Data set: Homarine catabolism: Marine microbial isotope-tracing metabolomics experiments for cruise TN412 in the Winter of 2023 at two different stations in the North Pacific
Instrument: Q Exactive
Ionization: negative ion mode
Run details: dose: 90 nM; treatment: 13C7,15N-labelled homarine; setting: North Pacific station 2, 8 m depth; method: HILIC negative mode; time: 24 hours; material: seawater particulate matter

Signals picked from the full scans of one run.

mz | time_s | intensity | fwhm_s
128.045 | 1477 | 8.7e4 | 42
126.038 | 1477 | 8.1e4 | 27
87.027 | 1477 | 6.8e4 | 45
171.040 | 1477 | 6.3e4 | 38
198.052 | 1477 | 6.2e4 | 34
215.057 | 1477 | 6.2e4 | 12
153.041 | 1477 | 5.9e4 | 43
104.034 | 1477 | 5.5e4 | 14
194.068 | 1477 | 5.5e4 | 9
164.057 | 1477 | 5.1e4 | 38
171.138 | 1477 | 4.3e4 | 8
84.021 | 1477 | 4.2e4 | 24
113.023 | 1478 | 4.7e4 | 18
220.084 | 1479 | 7.0e4 | 77
88.039 | 1479 | 6.8e4 | 36
174.974 | 1479 | 5.7e4 | 26
126.066 | 1479 | 5.4e4 | 19
157.025 | 1479 | 5.3e4 | 34
70.029 | 1479 | 4.9e4 | 18
152.034 | 1479 | 4.6e4 | 18
90.018 | 1479 | 6.9e4 | 20
214.933 | 1479 | 5.0e4 | 13
109.014 | 1480 | 8.3e4 | 36
195.052 | 1480 | 7.8e4 | 36
236.079 | 1480 | 5.3e4 | 5
98.043 | 1480 | 5.1e4 | 34
124.022 | 1480 | 4.7e4 | 21
117.019 | 1481 | 1.1e5 | 7
168.077 | 1481 | 9.1e4 | 40
147.019 | 1481 | 5.0e4 | 7
122.966 | 1482 | 3.5e5 | 5
77.013 | 1482 | 6.9e4 | 26
188.954 | 1482 | 6.5e4 | 19
103.029 | 1482 | 6.1e4 | 59
128.009 | 1482 | 5.1e4 | 25
256.911 | 1482 | 4.8e4 | 11
289.897 | 1482 | 4.2e4 | 8
172.976 | 1483 | 1.2e5 | 28
280.905 | 1483 | 7.4e4 | 16
130.013 | 1483 | 7.3e4 | 34
81.008 | 1483 | 5.9e4 | 41
80.000 | 1483 | 4.4e4 | 6
158.046 | 1486 | 4.1e4 | 6
398.870 | 1487 | 5.2e4 | 6
183.041 | 1487 | 5.1e4 | 54
169.025 | 1487 | 4.6e4 | 5
149.054 | 1488 | 1.2e5 | 13
64.018 | 1488 | 7.6e4 | 12
238.948 | 1489 | 8.6e4 | 18
61.028 | 1489 | 4.2e4 | 6
304.920 | 1489 | 4.1e4 | 8
151.062 | 1490 | 1.3e5 | 42
537.820 | 1490 | 1.1e5 | 9
207.088 | 1490 | 9.2e4 | 10
484.837 | 1490 | 8.1e4 | 8
192.077 | 1490 | 6.9e4 | 36
61.036 | 1490 | 6.5e4 | 21
164.065 | 1490 | 6.5e4 | 27
75.019 | 1490 | 5.2e4 | 7
165.066 | 1490 | 4.1e4 | 5
87.019 | 1490 | 1.9e5 | 59
125.071 | 1490 | 1.1e5 | 7
92.013 | 1490 | 1.0e5 | 16
157.061 | 1490 | 8.4e4 | 6
106.016 | 1490 | 7.8e4 | 9
144.029 | 1490 | 7.4e4 | 37
247.912 | 1490 | 7.4e4 | 8
129.055 | 1490 | 6.9e4 | 12
504.834 | 1490 | 6.8e4 | 6
110.037 | 1490 | 6.2e4 | 17
215.009 | 1490 | 5.6e4 | 26
124.003 | 1490 | 5.4e4 | 11
70.029 | 1490 | 5.3e4 | 5
161.035 | 1490 | 4.1e4 | 6
124.998 | 1490 | 4.1e4 | 5
142.962 | 1491 | 1.7e5 | 15
83.000 | 1491 | 8.9e4 | 11
192.041 | 1491 | 8.1e4 | 8
205.159 | 1491 | 5.3e4 | 28
153.041 | 1491 | 5.0e4 | 11
158.975 | 1491 | 4.9e4 | 8
61.988 | 1491 | 4.4e4 | 8
104.024 | 1492 | 1.6e5 | 42
158.035 | 1492 | 1.4e5 | 33
345.887 | 1492 | 8.8e4 | 10
221.068 | 1492 | 8.8e4 | 41
196.072 | 1492 | 8.1e4 | 13
223.083 | 1492 | 7.0e4 | 38
84.021 | 1492 | 5.6e4 | 12
204.089 | 1492 | 5.5e4 | 37
154.025 | 1493 | 1.4e5 | 10
129.091 | 1493 | 1.1e5 | 66
164.082 | 1493 | 1.0e5 | 8
83.032 | 1493 | 9.0e4 | 34
500.815 | 1493 | 7.2e4 | 5
208.072 | 1493 | 6.2e4 | 15
244.084 | 1493 | 5.0e4 | 15
93.033 | 1494 | 2.7e5 | 21
93.019 | 1494 | 5.9e4 | 18
132.029 | 1494 | 5.2e4 | 10
239.923 | 1495 | 9.6e4 | 11
173.082 | 1495 | 8.5e4 | 7
142.061 | 1495 | 6.6e4 | 41
226.915 | 1495 | 6.4e4 | 12
292.905 | 1496 | 1.0e5 | 14
96.044 | 1496 | 7.2e4 | 31
124.018 | 1497 | 6.3e4 | 4
